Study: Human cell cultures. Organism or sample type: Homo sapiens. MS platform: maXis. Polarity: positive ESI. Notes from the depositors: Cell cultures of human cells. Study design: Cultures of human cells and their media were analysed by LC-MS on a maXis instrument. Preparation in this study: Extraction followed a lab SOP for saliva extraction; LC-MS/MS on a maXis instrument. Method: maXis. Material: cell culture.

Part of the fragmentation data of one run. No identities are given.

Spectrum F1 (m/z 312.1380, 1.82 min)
m/z        Rel. Int.
=====================
312.135    53.1
292.127    25.9
263.141    22.0
247.122    20.9
246.117    33.0
221.126    53.1
192.061    24.3
176.096    56.5
160.041    100.0
146.029    19.4
128.074    19.9
114.035    30.1
102.065    19.4
86.060     24.6

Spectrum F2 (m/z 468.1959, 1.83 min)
m/z        Rel. Int.
=====================
459.187    34.4
458.695    100.0
407.198    11.7
267.116    11.4
264.160    20.4
263.141    17.0
246.111    12.5
240.085    11.9
204.104    14.0
187.027    15.4
176.092    12.1
176.034    12.1
160.047    16.1
114.044    13.5

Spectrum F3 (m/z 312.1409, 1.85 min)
m/z        Rel. Int.
=====================
299.139    17.2
263.147    64.3
249.117    19.1
246.139    21.7
221.120    23.3
176.094    89.8
176.043    25.3
162.048    18.4
160.045    100.0
158.081    21.7
132.099    25.5
122.037    17.6
114.037    45.2
86.063     26.7

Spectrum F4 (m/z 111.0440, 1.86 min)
m/z        Rel. Int.
=====================
100.029    5.9
99.016     100.0
96.012     44.9

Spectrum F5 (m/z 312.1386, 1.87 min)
m/z        Rel. Int.
=====================
293.187    20.5
263.144    56.2
246.122    22.3
239.187    16.5
221.125    19.6
220.043    15.8
217.065    16.8
211.140    14.7
204.105    14.7
202.007    17.7
186.098    24.3
176.092    31.0
160.044    100.0
95.089     18.5

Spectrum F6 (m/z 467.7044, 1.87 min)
m/z        Rel. Int.
=====================
459.695    29.3
459.187    24.8
458.691    100.0
425.198    19.1
421.183    18.9
390.166    37.5
335.103    26.6
330.166    16.8
276.105    21.3
222.114    24.4
176.094    69.3
160.041    42.2
158.078    20.3
147.075    18.0

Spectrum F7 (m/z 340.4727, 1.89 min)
m/z        Rel. Int.
=====================
263.147    73.9
247.125    9.0
246.123    38.2
230.050    28.9
229.094    15.9
228.110    15.1
221.125    48.4
204.100    23.5
203.110    10.9
176.093    67.2
161.050    13.9
160.043    100.0
158.081    19.7
114.040    14.8

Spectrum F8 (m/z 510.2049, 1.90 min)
m/z        Rel. Int.
=====================
438.208    42.4
430.674    18.8
421.193    19.2
264.150    26.6
263.148    89.2
246.126    24.3
245.134    25.1
228.114    21.9
221.122    33.7
204.094    15.6
194.103    16.6
186.089    29.1
176.093    100.0
160.045    28.5

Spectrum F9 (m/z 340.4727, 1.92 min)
m/z        Rel. Int.
=====================
263.145    96.9
246.119    69.7
230.048    22.9
228.114    20.7
221.124    33.4
212.041    17.3
204.099    30.8
186.090    36.3
184.044    14.3
176.092    83.3
160.043    100.0
158.086    16.8
132.009    16.4
114.042    32.4

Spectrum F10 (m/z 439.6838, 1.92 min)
m/z        Rel. Int.
=====================
430.674    14.9
406.813    12.1
396.182    32.1
391.141    12.6
305.740    11.7
295.092    62.0
248.112    26.4
247.103    100.0
221.126    17.0
162.078    88.6
145.050    14.4
144.068    23.8
126.057    14.9
84.042     12.0

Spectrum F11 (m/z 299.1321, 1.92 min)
m/z        Rel. Int.
=====================
299.128    22.8
297.219    8.1
263.146    100.0
246.125    31.7
221.119    24.2
220.108    11.7
204.099    26.0
203.118    8.4
200.166    9.3
186.088    13.5
161.049    25.6
160.044    90.1
114.035    38.7
91.054     17.9

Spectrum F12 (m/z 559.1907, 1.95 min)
m/z        Rel. Int.
=====================
524.535    26.9
511.211    26.4
510.697    100.0
510.189    82.6
438.219    29.8
377.650    21.0
292.139    34.8
263.142    23.3
246.120    38.4
245.024    20.3
244.125    36.4
187.024    22.4
176.093    87.1
154.036    24.6

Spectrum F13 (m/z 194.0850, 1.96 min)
m/z        Rel. Int.
=====================
172.977    40.9
170.968    8.9
91.057     100.0
76.044     29.0
76.031     12.3

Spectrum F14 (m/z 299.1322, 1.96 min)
m/z        Rel. Int.
=====================
299.131    21.5
264.147    4.5
263.148    26.5
246.117    10.6
245.140    4.8
221.127    19.1
204.104    12.3
186.093    7.0
176.094    6.5
176.070    7.1
162.042    9.0
161.048    14.1
160.044    100.0
114.037    12.7

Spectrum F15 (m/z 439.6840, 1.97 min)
m/z        Rel. Int.
=====================
439.680    14.1
409.145    7.8
396.191    12.4
391.142    8.7
295.095    43.1
247.102    31.2
221.127    34.0
204.102    16.4
179.105    9.0
177.068    7.5
163.076    10.5
162.077    100.0
144.066    20.5
90.061     7.9

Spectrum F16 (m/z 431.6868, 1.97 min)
m/z        Rel. Int.
=====================
431.687    99.6
253.131    33.5
247.104    83.3
225.147    37.1
202.081    34.4
169.085    40.7
164.083    45.2
162.076    100.0
129.100    47.1
126.059    44.8
116.069    36.2
102.062    41.2
85.104     64.3
84.044     46.6

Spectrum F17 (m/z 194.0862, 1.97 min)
m/z        Rel. Int.
=====================
190.967    20.8
175.974    32.9
174.990    23.7
135.114    7.5
134.062    27.1
119.055    89.5
117.917    29.6
115.024    42.1
91.056     100.0
77.046     34.6
76.039     42.1

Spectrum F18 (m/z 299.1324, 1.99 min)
m/z        Rel. Int.
=====================
299.129    46.4
286.118    4.2
263.148    38.6
246.120    19.2
245.135    4.3
229.092    5.8
221.125    11.0
220.111    14.6
204.099    6.6
203.116    3.8
186.088    6.3
161.047    10.3
160.045    100.0
114.039    10.6

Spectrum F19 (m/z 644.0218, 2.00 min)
m/z        Rel. Int.
=====================
629.020    66.1
577.869    100.0
515.105    44.9
509.237    40.7
453.130    63.5
438.984    47.5
430.858    48.3
429.991    44.9
359.092    47.5
349.174    61.9
338.979    50.0
304.084    82.2
243.026    59.3
216.063    41.5

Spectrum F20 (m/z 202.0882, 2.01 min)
m/z        Rel. Int.
=====================
202.085    100.0
185.057    11.6
184.105    23.0
177.096    18.1
167.919    17.6
165.976    18.6
159.965    13.7
113.043    16.5

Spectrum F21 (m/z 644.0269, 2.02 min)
m/z        Rel. Int.
=====================
529.663    90.5
516.243    36.2
503.899    49.5
497.134    85.8
425.134    49.5
412.936    99.1
366.853    100.0
357.351    37.1
352.855    44.8
299.023    97.2
276.014    49.5
221.130    92.4
176.053    72.4
163.086    80.0

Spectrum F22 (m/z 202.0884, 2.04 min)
m/z        Rel. Int.
=====================
185.067    91.0
179.981    76.6
176.092    31.5
159.103    100.0
156.165    56.8
155.867    59.5
137.137    81.1
86.061     61.3

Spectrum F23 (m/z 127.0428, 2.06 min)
m/z        Rel. Int.
=====================
127.040    100.0
81.070     29.7

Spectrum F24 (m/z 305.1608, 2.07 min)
m/z        Rel. Int.
=====================
289.154    49.0
264.994    27.6
263.151    100.0
248.097    35.4
222.127    37.0
220.044    53.7
177.087    66.2
167.104    36.5
160.042    68.2
153.098    45.9
140.066    34.4
113.055    29.7
91.060     55.8

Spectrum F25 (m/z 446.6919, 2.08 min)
m/z        Rel. Int.
=====================
430.674    6.6
422.172    5.6
417.141    5.4
391.154    6.7
247.103    33.1
221.127    9.4
204.102    7.0
164.079    4.8
163.080    8.0
162.077    100.0
160.046    7.3
144.066    26.6
126.057    4.8
84.045     7.7

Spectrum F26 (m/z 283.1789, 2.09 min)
m/z        Rel. Int.
=====================
283.176    100.0
281.088    14.8
265.245    13.0
263.893    16.4
239.154    23.7
229.151    25.0
191.978    18.5
178.123    47.1
169.135    19.0
160.985    9.9
146.028    16.9
100.023    19.3
90.067     24.2
89.066     22.1

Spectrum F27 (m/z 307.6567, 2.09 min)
m/z        Rel. Int.
=====================
305.164    38.2
263.147    69.5
244.997    20.4
233.034    35.3
221.138    23.6
216.100    28.7
204.093    22.2
177.092    21.4
176.090    100.0
167.105    20.7
140.076    29.5
136.071    32.7
97.063     22.9
91.060     30.2

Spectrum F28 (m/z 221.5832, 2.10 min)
m/z        Rel. Int.
=====================
201.222    5.0
194.080    13.5
185.879    5.9
177.987    7.7
177.075    16.4
176.051    17.8
174.063    12.4
149.051    13.8
148.116    15.4
148.051    100.0
131.054    16.8
130.050    10.4
124.052    12.1
102.056    29.8

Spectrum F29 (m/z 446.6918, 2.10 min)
m/z        Rel. Int.
=====================
437.684    5.5
431.675    5.3
430.672    17.7
421.662    5.2
396.190    14.1
391.152    6.9
296.093    5.7
247.105    41.9
230.108    5.9
221.122    9.2
163.076    8.1
162.077    100.0
144.070    34.6
84.046     8.1

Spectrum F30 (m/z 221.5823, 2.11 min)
m/z        Rel. Int.
=====================
205.120    8.8
178.073    14.9
177.062    16.6
176.067    13.8
176.053    18.0
159.112    14.2
148.051    100.0
131.052    16.6
130.052    50.6
130.013    13.8
120.042    12.1
108.060    18.3
102.058    16.2
84.050     5.5

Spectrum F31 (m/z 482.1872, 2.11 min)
m/z        Rel. Int.
=====================
482.181    100.0
459.269    18.4
446.947    41.2
438.364    25.9
384.842    22.8
305.100    16.7
263.146    22.4
247.143    26.3
247.104    61.0
236.121    44.7
217.091    29.8
207.034    23.2
162.076    52.2
144.069    26.8

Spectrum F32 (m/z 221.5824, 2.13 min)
m/z        Rel. Int.
=====================
204.093    5.9
195.066    9.1
189.054    9.8
179.078    8.5
177.064    18.6
176.055    47.7
164.062    10.7
148.053    100.0
130.054    22.4
120.044    8.8
107.058    9.2
102.096    4.6
95.974     10.7
84.044     5.6

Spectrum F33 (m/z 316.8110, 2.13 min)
m/z        Rel. Int.
=====================
315.120    31.3
306.142    30.5
295.089    38.8
263.169    49.0
263.144    100.0
257.126    28.6
246.120    99.7
226.087    27.2
217.071    36.6
203.117    27.2
176.093    51.8
176.065    32.1
160.043    64.7
123.120    36.9

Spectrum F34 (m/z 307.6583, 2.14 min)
m/z        Rel. Int.
=====================
299.085    18.9
269.918    28.9
263.146    100.0
261.061    17.5
247.105    22.8
219.069    18.6
202.071    19.2
176.092    24.2
176.063    21.1
160.056    22.2
159.085    20.8
141.087    24.2
126.059    24.7
89.060     23.1

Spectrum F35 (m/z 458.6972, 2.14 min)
m/z        Rel. Int.
=====================
390.148    23.2
336.103    24.2
335.116    25.2
314.945    24.2
295.096    27.4
263.140    33.7
261.118    25.5
246.114    50.3
226.135    27.1
221.134    29.1
211.131    24.2
186.083    24.2
176.090    26.8
160.045    100.0

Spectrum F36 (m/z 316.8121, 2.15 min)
m/z        Rel. Int.
=====================
315.196    11.8
292.146    13.4
264.145    14.9
263.150    89.0
246.122    40.7
221.124    16.5
217.064    14.0
204.100    16.5
203.084    16.2
176.094    24.0
160.043    100.0
122.058    13.0
114.040    13.9
91.055     12.6

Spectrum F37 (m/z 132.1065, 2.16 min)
m/z        Rel. Int.
=====================
132.103    100.0
114.969    26.8
114.018    8.3
87.099     20.8
86.098     86.2

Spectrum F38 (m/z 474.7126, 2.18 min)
m/z        Rel. Int.
=====================
460.183    21.5
459.186    44.4
458.687    56.6
439.214    30.1
395.184    28.7
335.108    23.8
317.103    18.5
263.145    100.0
246.118    22.4
221.128    63.1
217.062    19.9
160.041    96.8
142.079    18.6
110.062    19.4

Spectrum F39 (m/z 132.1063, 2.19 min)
m/z        Rel. Int.
=====================
132.106    57.0
114.604    5.1
86.148     3.4
86.097     100.0

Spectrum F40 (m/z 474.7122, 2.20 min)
m/z        Rel. Int.
=====================
465.694    13.2
458.690    39.1
351.158    37.4
336.110    13.5
335.108    34.7
263.147    100.0
247.119    13.2
246.120    25.5
222.131    13.0
221.123    14.8
217.065    34.0
176.101    13.2
160.044    96.4
158.085    20.1

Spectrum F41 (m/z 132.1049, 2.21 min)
m/z        Rel. Int.
=====================
132.107    100.0
113.964    4.8
86.098     13.1

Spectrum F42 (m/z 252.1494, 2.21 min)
m/z        Rel. Int.
=====================
236.129    13.3
236.054    12.3
235.121    44.6
234.949    14.1
217.148    8.8
217.109    100.0
181.928    15.5
175.069    9.5
173.079    35.7
155.067    16.5
148.050    19.6
137.092    14.4
129.056    21.6
107.088    13.1

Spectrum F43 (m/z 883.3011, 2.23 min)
m/z        Rel. Int.
=====================
883.293    21.2
880.718    2.0
612.288    1.9
499.070    2.3
443.142    4.3
442.143    15.5
424.148    1.8
314.108    2.4
313.102    5.7
297.098    2.5
296.101    16.3
295.094    100.0
268.143    1.8
257.107    1.8

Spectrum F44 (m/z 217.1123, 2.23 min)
m/z        Rel. Int.
=====================
201.112    71.0
199.098    64.0
198.949    36.0
184.101    68.0
173.081    55.0
155.074    80.0
131.927    86.0
130.058    81.0
111.046    100.0
89.077     63.0

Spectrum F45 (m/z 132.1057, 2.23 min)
m/z        Rel. Int.
=====================
132.104    100.0
113.965    8.2
99.029     8.6
87.103     11.7
86.100     10.6

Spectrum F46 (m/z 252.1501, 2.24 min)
m/z        Rel. Int.
=====================
246.136    5.6
237.036    5.0
235.788    1.3
235.117    35.6
217.107    100.0
209.964    5.8
193.101    5.3
176.052    8.2
173.083    19.4
155.074    8.6
130.051    7.6
129.056    6.0

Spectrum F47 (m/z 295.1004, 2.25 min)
m/z        Rel. Int.
=====================
293.233    10.7
279.216    25.4
276.077    48.8
263.123    20.5
176.103    46.7
176.059    100.0
169.095    23.4
120.045    98.4

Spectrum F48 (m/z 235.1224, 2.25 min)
m/z        Rel. Int.
=====================
218.113    16.0
218.044    6.6
217.106    38.5
215.218    7.6
199.095    20.3
173.082    100.0
157.800    7.4
155.070    9.6
147.067    3.1
129.056    14.3

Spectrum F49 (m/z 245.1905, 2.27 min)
m/z        Rel. Int.
=====================
245.187    100.0
228.806    11.6
228.159    13.1
228.086    8.1
225.117    6.1
199.181    19.0
185.985    10.9
162.969    9.7
162.103    16.8
148.989    12.2
86.100     34.5

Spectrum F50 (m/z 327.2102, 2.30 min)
m/z        Rel. Int.
=====================
325.101    56.2
319.077    31.0
285.043    30.5
283.172    32.7
265.054    37.2
255.236    27.0
245.198    27.9
225.884    36.7
177.105    57.9
160.049    30.1
139.087    38.9
136.075    100.0
107.072    30.5
89.060     98.2

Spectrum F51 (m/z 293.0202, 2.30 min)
m/z        Rel. Int.
=====================
291.167    19.1
270.980    67.3
256.120    13.6
250.073    100.0
246.121    75.5
221.123    57.3
218.967    56.4
211.130    64.6
189.959    61.9
173.065    70.9
161.052    21.8

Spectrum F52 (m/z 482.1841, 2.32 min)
m/z        Rel. Int.
=====================
396.188    6.7
347.082    6.7
305.107    14.6
290.091    8.6
247.103    41.9
221.126    13.4
204.096    9.4
179.104    9.9
163.083    16.9
162.076    100.0
145.047    12.1
144.065    29.6
126.054    10.2
85.028     7.4

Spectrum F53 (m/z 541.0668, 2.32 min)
m/z        Rel. Int.
=====================
535.488    6.7
531.175    5.2
489.175    5.6
348.159    6.5
319.179    5.6
282.163    6.5
273.024    7.7
272.118    5.8
272.032    19.6
271.031    100.0
270.951    6.2
215.141    5.3
156.014    32.7
150.970    5.8

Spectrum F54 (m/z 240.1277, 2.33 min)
m/z        Rel. Int.
=====================
240.124    100.0
224.082    3.3
222.108    3.4
211.991    3.3
195.125    6.6
195.051    3.2
194.116    23.1
189.020    3.1
177.039    2.0
177.001    4.7
171.092    2.9
166.084    4.1
161.093    3.6
138.989    4.0

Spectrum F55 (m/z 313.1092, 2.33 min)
m/z        Rel. Int.
=====================
295.094    100.0
280.960    23.0
279.243    17.9
263.139    15.3
244.022    14.3
235.052    15.3
215.148    18.1
203.065    14.9
178.065    24.8
177.067    16.5
176.060    28.2
170.067    16.3
168.082    15.7
98.061     19.8

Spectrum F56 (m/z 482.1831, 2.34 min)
m/z        Rel. Int.
=====================
482.185    31.8
402.131    32.1
401.061    22.4
398.030    21.5
267.004    27.4
247.104    28.0
237.968    20.9
231.120    20.3
180.116    32.4
162.076    100.0
160.051    24.9
144.068    65.4
98.063     22.7
85.030     23.4

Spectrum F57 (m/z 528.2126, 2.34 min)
m/z        Rel. Int.
=====================
510.187    31.8
371.180    19.7
369.176    35.1
369.156    29.6
353.162    31.5
351.151    97.6
335.103    32.9
333.141    31.1
271.030    23.0
220.042    38.6
194.104    39.6
171.059    23.5
140.072    100.0
110.064    26.3

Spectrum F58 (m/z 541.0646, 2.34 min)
m/z        Rel. Int.
=====================
530.713    8.8
499.506    6.1
474.400    5.6
399.049    6.7
360.155    9.6
338.144    6.2
295.101    6.6
273.033    10.7
272.036    19.8
271.031    100.0
264.050    6.6
221.123    6.5
156.016    9.8
102.053    6.6

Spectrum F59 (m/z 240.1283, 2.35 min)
m/z        Rel. Int.
=====================
223.085    34.8
205.943    40.2
194.117    100.0
193.091    37.9
179.099    65.2
154.976    68.2
125.096    56.1

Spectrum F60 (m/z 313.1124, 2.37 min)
m/z        Rel. Int.
=====================
313.110    75.6
295.093    100.0
295.028    22.0
286.113    21.7
264.147    20.9
263.154    29.6
248.174    16.2
204.095    23.8
177.057    16.8
176.058    44.9
160.049    24.4
129.103    18.6
97.062     25.5
85.103     25.8

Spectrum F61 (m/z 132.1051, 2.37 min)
m/z        Rel. Int.
=====================
132.101    100.0
113.966    24.1
86.100     32.3

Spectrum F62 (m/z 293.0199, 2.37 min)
m/z        Rel. Int.
=====================
291.163    57.5
287.075    33.8
233.898    27.0
201.012    65.5
176.096    100.0

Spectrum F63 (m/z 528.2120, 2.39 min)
m/z        Rel. Int.
=====================
510.189    20.2
369.167    21.4
351.155    82.7
336.113    9.7
333.144    10.8
271.030    13.0
217.070    9.8
194.104    42.6
179.084    12.6
176.094    9.7
176.074    12.0
158.085    13.4
140.072    100.0
110.062    19.4

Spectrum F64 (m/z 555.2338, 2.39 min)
m/z        Rel. Int.
=====================
513.241    29.9
511.228    32.9
396.183    61.7
376.159    44.6
286.148    45.0
271.092    30.9
260.119    28.5
247.139    29.2
247.103    100.0
229.123    38.9
221.127    28.5
209.090    33.2
205.092    29.9
179.106    31.6

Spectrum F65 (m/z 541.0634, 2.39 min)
m/z        Rel. Int.
=====================
527.498    3.4
365.002    2.8
331.151    2.9
317.875    3.7
273.035    13.3
272.037    14.7
271.118    2.9
271.033    100.0
269.183    2.8
160.049    5.6
158.006    6.1
157.014    5.6
156.013    25.9
143.923    3.6

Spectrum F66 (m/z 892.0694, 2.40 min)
m/z        Rel. Int.
=====================
818.993    3.9
623.031    30.0
622.484    4.3
622.030    100.0
618.919    3.9
558.016    6.3
351.960    4.7
331.949    5.0
309.940    4.0
301.054    3.9
273.031    9.1
272.029    6.4
271.034    50.0
187.950    4.7

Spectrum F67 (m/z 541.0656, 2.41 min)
m/z        Rel. Int.
=====================
273.029    6.2
272.037    10.7
271.032    100.0
269.141    1.2
156.012    23.2
108.046    1.7
92.051     1.3

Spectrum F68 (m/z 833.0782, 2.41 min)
m/z        Rel. Int.
=====================
742.992    1.2
565.023    1.4
564.044    2.3
563.039    15.9
507.257    1.0
311.022    2.5
296.003    1.0
295.008    4.9
294.014    13.6
293.014    100.0
292.927    1.1

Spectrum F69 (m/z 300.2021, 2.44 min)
m/z        Rel. Int.
=====================
273.004    47.2
263.145    74.5
250.152    47.2
246.114    37.8
243.777    38.3
235.244    49.4
219.143    43.9
209.109    47.8
203.062    42.2
202.110    100.0
176.089    36.1
159.090    53.3
140.146    63.3
139.112    43.3

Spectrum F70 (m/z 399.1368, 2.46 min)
m/z        Rel. Int.
=====================
396.180    41.1
392.156    71.0
357.990    77.6
336.969    67.3
332.078    88.8
294.116    62.6
267.088    68.2
259.820    51.4
257.813    62.6
257.240    66.4
251.926    66.4
244.087    63.6
227.079    100.0
222.140    68.2

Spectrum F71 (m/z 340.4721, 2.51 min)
m/z        Rel. Int.
=====================
328.132    15.5
313.126    21.2
263.143    19.3
231.052    17.1
230.050    24.4
221.122    15.8
204.069    18.4
190.058    20.0
186.090    20.4
176.092    100.0
168.075    16.8
160.045    21.5
158.079    16.2
132.012    27.1

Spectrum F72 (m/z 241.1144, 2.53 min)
m/z        Rel. Int.
=====================
220.042    24.7
204.132    15.6
189.066    11.5
176.098    13.3
162.044    9.1
160.041    100.0
159.994    12.0
147.109    19.3
141.101    13.9
130.092    11.7
126.973    12.4
114.038    15.8
91.054     33.5
84.082     37.7

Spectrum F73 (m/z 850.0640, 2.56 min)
m/z        Rel. Int.
=====================
847.791    18.5
830.340    10.4
811.536    14.2
809.003    20.8
807.993    100.0
703.185    10.8
700.009    9.9
675.974    24.6
655.961    13.3
491.987    9.9
380.020    9.7
370.201    10.1
251.083    11.0
148.062    13.8

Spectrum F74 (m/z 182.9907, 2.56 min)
m/z        Rel. Int.
=====================
177.984    20.1
159.968    100.0
143.963    23.6
141.968    21.9
131.975    26.0
125.957    14.0
115.966    22.7
113.972    18.9
101.967    15.5

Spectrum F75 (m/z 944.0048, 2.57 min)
m/z        Rel. Int.
=====================
943.991    100.0
940.377    29.2
870.918    24.3
793.042    20.3
790.441    16.5
657.852    16.0
518.426    22.0
428.985    18.7
399.149    18.3
397.098    20.7
285.145    22.3
243.143    25.2
194.117    19.4
192.079    23.2

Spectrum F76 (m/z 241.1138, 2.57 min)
m/z        Rel. Int.
=====================
220.047    13.8
218.107    11.1
217.069    14.6
216.110    5.5
204.138    10.6
162.041    12.5
161.045    12.9
160.044    100.0
147.114    30.6
141.103    6.8
131.092    8.2
130.089    18.5
114.036    13.7
84.083     50.2

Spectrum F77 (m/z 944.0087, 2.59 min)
m/z        Rel. Int.
=====================
942.435    100.0
942.262    46.2
940.660    36.1
925.667    60.4
923.121    69.6
863.113    49.8
748.909    37.6
743.309    49.3
539.681    47.2
322.989    35.5
271.106    49.3
267.047    57.4
223.107    50.3
127.040    36.1

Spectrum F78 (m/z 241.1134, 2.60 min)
m/z        Rel. Int.
=====================
203.079    4.0
189.121    15.1
189.068    7.2
181.088    6.1
170.080    9.0
169.931    6.5
160.044    100.0
151.120    37.1
148.074    30.6
147.115    38.5
130.089    34.5
129.058    35.6
84.081     43.9

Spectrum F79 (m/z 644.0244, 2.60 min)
m/z        Rel. Int.
=====================
641.004    69.3
623.475    92.9
618.861    82.5
554.301    73.7
504.427    78.0
463.003    57.9
387.997    100.0
363.290    70.2
307.041    57.9
289.059    50.0
268.122    57.9
245.122    84.2
227.120    59.6
106.051    69.3

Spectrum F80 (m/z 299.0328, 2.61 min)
m/z        Rel. Int.
=====================
299.031    100.0
283.152    21.8
263.153    17.4
246.123    17.1
243.036    17.4
239.096    45.6
211.038    21.5
193.144    19.4
187.072    15.8
184.013    37.0
153.059    23.3
136.039    53.4
123.118    24.4
99.050     22.3

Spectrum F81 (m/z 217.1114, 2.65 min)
m/z        Rel. Int.
=====================
217.108    100.0
199.097    6.5
197.916    1.4
181.122    0.9
174.088    2.5
173.083    32.0
155.071    9.6
154.092    1.0
145.978    1.2
129.057    3.2
111.045    6.4
102.061    1.8
101.066    2.6
89.061     3.2

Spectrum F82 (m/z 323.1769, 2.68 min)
m/z        Rel. Int.
=====================
320.064    18.4
305.162    15.9
270.146    14.2
262.943    20.4
239.097    33.1
222.125    16.4
218.107    26.6
217.109    100.0
199.096    14.7
185.972    22.1
173.089    44.0
155.076    45.5
151.091    21.6
111.044    16.2

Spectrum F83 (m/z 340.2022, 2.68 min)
m/z        Rel. Int.
=====================
323.173    50.7
301.055    16.9
299.195    22.9
283.260    16.2
239.090    17.1
224.920    23.1
218.208    16.0
218.113    27.3
217.110    100.0
176.094    20.1
173.082    30.8
162.078    16.0
160.045    19.7
111.045    15.3

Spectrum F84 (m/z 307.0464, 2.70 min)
m/z        Rel. Int.
=====================
305.255    24.4
288.075    25.4
275.069    26.0
257.066    26.3
250.061    22.9
241.026    26.3
217.067    24.8
209.066    35.2
176.094    51.4
160.044    89.2
151.980    37.5
120.010    31.7
116.073    37.1
114.038    100.0

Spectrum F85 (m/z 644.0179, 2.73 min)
m/z        Rel. Int.
=====================
644.014    100.0
590.031    16.4
572.797    16.0
513.995    18.6
512.861    11.9
498.241    16.6
483.009    12.5
448.982    11.5
413.092    11.2
334.178    11.0
324.043    11.7
208.967    15.7
203.077    14.3
195.082    27.0

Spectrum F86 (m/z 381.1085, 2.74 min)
m/z        Rel. Int.
=====================
362.374    13.1
352.063    11.1
335.106    27.0
298.045    17.0
235.026    14.2
186.117    11.8
185.033    16.7
181.065    10.8
177.036    13.6
176.072    13.5
174.033    11.3
162.038    22.6
160.044    100.0
91.056     13.9

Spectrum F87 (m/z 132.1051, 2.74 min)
m/z        Rel. Int.
=====================
132.101    100.0
113.963    19.3
90.948     8.8
86.097     50.0

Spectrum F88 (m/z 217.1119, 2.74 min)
m/z        Rel. Int.
=====================
202.131    38.2
199.060    37.8
198.157    31.6
173.079    100.0
156.994    21.3
155.066    21.3
133.928    21.3
128.958    36.0
126.101    8.0
107.086    36.0

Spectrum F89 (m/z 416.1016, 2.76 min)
m/z        Rel. Int.
=====================
416.095    100.0
362.018    28.1
336.119    36.4
272.855    28.1
268.173    40.9
241.026    33.5
229.084    35.5
184.088    36.0
177.025    45.5
160.045    61.6
151.962    28.1
148.082    30.6
100.077    38.8
91.054     40.9

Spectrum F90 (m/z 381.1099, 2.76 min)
m/z        Rel. Int.
=====================
370.098    18.3
355.095    15.5
337.040    17.5
319.212    19.8
319.095    18.9
298.053    24.6
279.115    13.6
220.049    17.1
218.070    15.5
214.066    16.7
183.096    16.3
176.071    28.9
160.045    100.0
115.074    16.9

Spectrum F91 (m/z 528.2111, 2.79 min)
m/z        Rel. Int.
=====================
526.291    36.8
525.286    100.0
369.161    10.3
352.152    9.6
351.208    7.8
351.157    37.2
335.103    6.6
217.070    8.2
194.105    16.7
176.094    11.4
141.076    6.8
140.072    15.3
110.062    7.9
98.067     6.6
